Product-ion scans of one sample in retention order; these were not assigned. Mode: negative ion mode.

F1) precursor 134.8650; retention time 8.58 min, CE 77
[134.866] 100
[113.192] 3
[74.822] 3
[114.282] 3

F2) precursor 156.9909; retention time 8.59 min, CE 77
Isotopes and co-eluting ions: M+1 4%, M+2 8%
[59.014] 100

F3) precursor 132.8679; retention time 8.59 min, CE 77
[132.868] 100
[81.480] 4
[42.665] 3
[86.558] 3
[48.651] 3
[58.570] 3
[43.060] 3
[57.645] 3
[53.279] 3

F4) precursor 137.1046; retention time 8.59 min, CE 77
[137.105] 100
[93.035] 7
[94.981] 6
[62.957] 5

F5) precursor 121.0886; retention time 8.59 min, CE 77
[121.089] 100
[51.331] 8

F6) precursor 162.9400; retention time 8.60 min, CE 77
[61.988] 100
[134.336] 16
[64.723] 15
[119.090] 13

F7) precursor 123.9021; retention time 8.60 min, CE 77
[123.902] 100
[94.957] 12
[94.589] 10
[41.183] 8

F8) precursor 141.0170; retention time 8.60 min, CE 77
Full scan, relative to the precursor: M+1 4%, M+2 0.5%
[59.014] 100

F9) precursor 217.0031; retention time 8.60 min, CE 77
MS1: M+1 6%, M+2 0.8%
[59.014] 100
[174.993] 29
[217.003] 8
[132.983] 2

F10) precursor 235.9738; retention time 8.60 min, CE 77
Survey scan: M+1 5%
[59.014] 100
[137.999] 12
[188.926] 12
[104.853] 11
[148.847] 10

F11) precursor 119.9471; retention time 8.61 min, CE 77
[61.988] 100
[85.449] 9
[44.639] 8
[75.975] 8
[49.050] 7
[52.624] 7
[56.341] 7
[58.663] 7
[101.466] 7
[99.592] 7

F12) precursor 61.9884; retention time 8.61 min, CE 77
[61.988] 100
[45.993] 6

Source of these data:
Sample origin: Escherichia coli
Mass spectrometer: Thermo Orbitrap Exploris 240
Preparation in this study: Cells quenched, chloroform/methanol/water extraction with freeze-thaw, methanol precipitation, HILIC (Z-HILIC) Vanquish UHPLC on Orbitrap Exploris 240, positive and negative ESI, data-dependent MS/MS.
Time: 2 h
Material: bacterial cell pellet
Strain: clinical isolate
Dose: 4x MIC
Dataset: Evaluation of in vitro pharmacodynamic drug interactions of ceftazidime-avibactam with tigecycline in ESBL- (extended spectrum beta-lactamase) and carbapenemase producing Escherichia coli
